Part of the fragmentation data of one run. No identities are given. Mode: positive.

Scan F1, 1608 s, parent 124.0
**> 33 %** 82.8 / 123.9
**8–33 %** 81.9
**≤ 8 %** 56.7 / 68.9 / 70.9 / 80.1 / 80.9 / 84.0 / 94.7 / 95.9 / 96.8 / 106.9

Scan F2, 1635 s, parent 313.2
**> 33 %** 94.9 / 109.0 / 257.2
**8–33 %** 97.0 / 123.1 / 124.7 / 137.0 / 151.1 / 186.9 / 201.1 / 239.0 / 295.2
**≤ 8 %** 110.9 / 163.1 / 165.1 / 215.2 / 218.9 / 237.2

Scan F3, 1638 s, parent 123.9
**> 33 %** 82.8 / 123.9
**8–33 %** 81.9 / 97.0
**≤ 8 %** 66.9 / 68.0 / 81.1 / 95.0 / 95.8 / 105.7 / 107.0

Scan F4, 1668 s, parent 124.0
**> 33 %** 82.9 / 124.0
**8–33 %** 81.8
**≤ 8 %** 81.0 / 96.9 / 98.1 / 106.7

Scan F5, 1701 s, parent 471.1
**> 33 %** 171.9 / 268.1
**8–33 %** 190.0 / 319.2 / 395.2
**≤ 8 %** 172.6 / 266.1 / 285.6 / 314.4 / 317.3

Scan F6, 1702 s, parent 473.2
**> 33 %** 172.0 / 269.9
**8–33 %** 174.1 / 191.9 / 268.0 / 287.8 / 319.2
**≤ 8 %** 190.0 / 209.9 / 267.0 / 301.9 / 321.3 / 352.2 / 391.2 / 395.2 / 397.2 / 413.1 / 455.1

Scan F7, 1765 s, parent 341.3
**> 33 %** 285.3
**8–33 %** 109.0 / 110.9 / 122.9 / 137.1 / 163.0
**≤ 8 %** 97.0 / 125.0 / 144.9 / 151.1 / 153.2 / 173.2 / 187.3 / 201.1 / 215.2 / 235.0 / 247.4 / 267.2

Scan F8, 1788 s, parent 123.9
**> 33 %** 82.9 / 123.8
**8–33 %** 81.0 / 82.1 / 97.0 / 107.2
**≤ 8 %** 53.8 / 54.9 / 96.0 / 103.1 / 105.8 / 108.9

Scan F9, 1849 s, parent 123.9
**> 33 %** 82.9 / 124.0
**8–33 %** 82.0
**≤ 8 %** 54.9 / 81.0 / 95.1 / 95.9 / 97.1 / 107.0 / 108.9

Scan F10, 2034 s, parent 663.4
**> 33 %** 551.3 / 607.4
**8–33 %** 495.3 / 648.5

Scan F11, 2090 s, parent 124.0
**> 33 %** 82.8 / 124.0
**8–33 %** 96.1
**≤ 8 %** 54.6 / 57.7 / 81.8 / 95.0 / 97.0 / 105.8 / 106.9 / 109.0

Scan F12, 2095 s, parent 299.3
**> 33 %** 238.2 / 281.2
**8–33 %** 99.8 / 117.0 / 217.1 / 254.5 / 257.1 / 271.2 / 283.2 / 299.4
**≤ 8 %** 107.0 / 120.9 / 139.0 / 152.9 / 199.3 / 241.1 / 258.4 / 267.3

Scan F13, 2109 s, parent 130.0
**> 33 %** 73.9 / 130.1
**8–33 %** 88.9
**≤ 8 %** 56.8 / 71.9 / 112.1

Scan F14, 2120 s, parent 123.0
**> 33 %** 81.8 / 122.9
**8–33 %** 80.9 / 94.8
**≤ 8 %** 56.9 / 66.9

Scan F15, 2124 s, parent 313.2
**> 33 %** 252.2
**8–33 %** 123.0 / 179.1 / 181.1 / 182.9 / 194.9 / 197.0 / 238.8 / 255.1 / 295.1
**≤ 8 %** 137.0 / 150.9 / 169.1 / 209.0 / 253.2 / 267.6 / 268.2 / 282.3

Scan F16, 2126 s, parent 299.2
**> 33 %** 238.0 / 254.2
**8–33 %** 117.0 / 182.9 / 281.2
**≤ 8 %** 94.9 / 99.9 / 123.0 / 167.1 / 211.1 / 225.2 / 243.3 / 253.1 / 256.1 / 257.2 / 258.1 / 263.2 / 283.2

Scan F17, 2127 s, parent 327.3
**> 33 %** 266.1 / 282.1
**8–33 %** 197.0 / 211.1
**≤ 8 %** 99.8 / 117.0 / 123.0 / 136.9 / 181.0 / 192.9 / 223.1 / 239.1 / 253.1 / 255.1 / 267.2 / 269.1 / 283.3 / 309.1

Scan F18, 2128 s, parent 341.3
**> 33 %** 280.2
**8–33 %** 181.1 / 183.0 / 189.1 / 197.1 / 207.0 / 209.1 / 225.2 / 253.2 / 279.1 / 283.2 / 296.2 / 323.2
**≤ 8 %** 137.2 / 193.1 / 240.3 / 295.2 / 299.8

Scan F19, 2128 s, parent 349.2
**> 33 %** 349.2
**8–33 %** 288.3 / 291.3
**≤ 8 %** 191.0 / 240.2 / 249.2 / 261.2 / 276.2 / 287.6 / 289.2 / 304.4 / 305.2 / 306.2 / 307.3 / 311.4 / 313.1 / 322.2 / 331.3

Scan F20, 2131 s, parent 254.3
**> 33 %** 95.0 / 151.0 / 161.1 / 179.1 / 196.1 / 197.0 / 236.1
**8–33 %** 80.9 / 108.9 / 112.0 / 118.9 / 120.9 / 133.0 / 142.0 / 156.1 / 178.1 / 210.2 / 254.2

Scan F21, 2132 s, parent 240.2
**> 33 %** 94.8 / 108.9 / 183.0 / 240.2
**8–33 %** 80.8 / 82.9 / 84.9 / 123.0 / 165.0
**≤ 8 %** 70.9 / 79.0 / 92.9 / 96.9 / 98.8 / 137.0 / 212.2 / 222.0

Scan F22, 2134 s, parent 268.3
**> 33 %** 80.8 / 94.9 / 109.0 / 122.9 / 137.0 / 211.2 / 250.1 / 268.3
**8–33 %** 82.9 / 84.9 / 97.0 / 110.9 / 151.0 / 193.1 / 240.2
**≤ 8 %** 78.9 / 98.8 / 210.1

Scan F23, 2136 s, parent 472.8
**> 33 %** 172.1 / 268.1 / 270.0 / 384.2 / 385.3 / 411.4 / 412.4 / 454.4
**8–33 %** 173.0 / 269.2 / 283.2 / 341.2 / 396.5 / 404.4 / 413.8 / 415.0 / 426.0 / 455.4

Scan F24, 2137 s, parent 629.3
**> 33 %** 321.0 / 345.1 / 353.2 / 439.4 / 441.3 / 497.3 / 541.2 / 555.4 / 571.4 / 610.9 / 611.6 / 629.6
**8–33 %** 367.3 / 399.3 / 409.1 / 425.2 / 499.4 / 568.3

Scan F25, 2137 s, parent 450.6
**> 33 %** 392.4 / 393.3 / 432.3 / 433.2
**8–33 %** 280.2 / 292.9 / 338.2 / 363.3 / 379.3 / 388.3 / 389.3 / 390.3 / 391.4 / 405.3 / 406.4 / 407.2 / 422.3 / 450.3

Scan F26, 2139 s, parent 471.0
**> 33 %** 171.9 / 268.1 / 383.3 / 453.3 / 461.8
**8–33 %** 267.3 / 281.1 / 311.2 / 325.3 / 339.2 / 368.3 / 382.3 / 397.3 / 410.2 / 411.3 / 413.2 / 452.3 / 462.4

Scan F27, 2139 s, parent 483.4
**> 33 %** 295.2 / 311.2 / 325.2 / 381.2 / 395.3 / 409.2 / 423.4 / 425.2 / 465.3 / 483.3
**8–33 %** 237.1 / 239.2 / 253.2 / 281.2 / 309.2 / 353.2 / 365.2 / 421.2

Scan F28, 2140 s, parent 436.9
**> 33 %** 349.4 / 375.3 / 376.4 / 377.2 / 379.3 / 392.7 / 393.3 / 418.2 / 419.2 / 427.4 / 428.3
**8–33 %** 249.2 / 265.0 / 334.7 / 335.4 / 348.5 / 378.2 / 391.3

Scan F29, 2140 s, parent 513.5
**> 33 %** 325.2 / 381.1 / 383.3 / 425.3 / 439.4 / 453.3 / 495.2
**8–33 %** 209.3 / 267.1 / 309.2 / 311.2 / 341.2 / 367.3 / 369.2 / 452.4 / 455.3 / 467.0 / 505.3

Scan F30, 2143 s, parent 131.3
**> 33 %** 87.0 / 96.8 / 110.3 / 112.9 / 113.9
**8–33 %** 54.7 / 70.8 / 74.9 / 85.0 / 89.1 / 89.9 / 103.9 / 131.2
**≤ 8 %** 68.9 / 81.2 / 104.8 / 108.8 / 122.0

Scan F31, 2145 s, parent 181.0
**> 33 %** 139.8
**8–33 %** 123.0 / 134.9 / 139.0 / 163.0
**≤ 8 %** 107.0 / 108.9 / 110.9 / 121.0 / 125.0 / 137.0 / 144.9 / 152.1 / 152.9 / 160.0 / 161.2 / 171.8

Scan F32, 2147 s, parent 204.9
**> 33 %** 163.9
**8–33 %** 163.2 / 187.1
**≤ 8 %** 107.1 / 134.8 / 145.0 / 147.0 / 148.9 / 154.8 / 159.0 / 161.0 / 162.0 / 175.9 / 177.0 / 184.0 / 184.6 / 186.0 / 190.0

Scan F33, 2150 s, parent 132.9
**> 33 %** 88.9
**8–33 %** 104.9 / 112.0 / 132.8
**≤ 8 %** 91.3 / 114.8 / 115.9

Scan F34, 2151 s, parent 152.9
**> 33 %** 111.0 / 111.9 / 135.0
**8–33 %** 92.9 / 94.9 / 108.9 / 125.0 / 132.1
**≤ 8 %** 96.8 / 107.0 / 108.1 / 119.0 / 121.1 / 123.0 / 133.7 / 138.0 / 153.1

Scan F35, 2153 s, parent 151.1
**> 33 %** 108.9 / 109.9 / 123.0
**8–33 %** 94.9 / 106.9 / 130.6 / 133.0 / 151.0
**≤ 8 %** 68.8 / 81.0 / 88.9 / 90.8 / 93.0 / 105.0 / 121.1 / 129.9

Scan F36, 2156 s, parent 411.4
**> 33 %** 323.2 / 353.3 / 375.2 / 393.2
**8–33 %** 209.0 / 239.1 / 251.3 / 267.1 / 279.2 / 281.0 / 297.1 / 309.2 / 337.1 / 349.4 / 351.0 / 365.1 / 369.7 / 370.3

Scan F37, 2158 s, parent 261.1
**> 33 %** 200.1 / 219.9 / 243.0 / 261.2
**8–33 %** 173.0 / 201.0 / 202.8 / 205.0 / 206.0 / 215.0 / 216.7 / 219.1 / 225.1 / 233.1 / 239.9 / 240.7
**≤ 8 %** 163.0 / 237.0

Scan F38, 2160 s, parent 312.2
**> 33 %** 270.9 / 293.9
**8–33 %** 254.0 / 266.2 / 269.1 / 271.9 / 288.9 / 291.2 / 303.5
**≤ 8 %** 159.0 / 184.0 / 223.5 / 227.0 / 252.8 / 255.3 / 264.0 / 268.1 / 284.3

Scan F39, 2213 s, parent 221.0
**> 33 %** 72.9 / 205.0
**8–33 %** 193.0 / 203.0 / 206.1 / 221.1
**≤ 8 %** 109.2 / 133.0 / 148.8 / 151.1 / 153.0 / 164.9 / 167.1 / 174.8 / 176.9 / 178.2 / 179.2 / 206.9

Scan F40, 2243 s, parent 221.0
**> 33 %** 72.8 / 205.0
**8–33 %** 203.0 / 205.9
**≤ 8 %** 109.1 / 125.1 / 133.1 / 134.9 / 136.9 / 147.0 / 151.0 / 165.0 / 178.9 / 192.0 / 193.1 / 204.0 / 206.9 / 221.0

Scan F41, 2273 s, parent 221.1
**> 33 %** 72.8 / 205.0
**8–33 %** 193.0 / 206.1 / 221.0
**≤ 8 %** 73.4 / 108.9 / 132.9 / 134.8 / 136.8 / 142.9 / 160.9 / 165.1 / 175.1 / 179.1 / 185.0 / 203.1 / 206.9

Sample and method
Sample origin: Echinacea purpurea
Acquired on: LTQ XL
Material: root extract
Dataset: Analysis of botanicals and botanical supplements by LC-MS/MS-based molecular networking: approaches for annotating plant metabolites and authentication
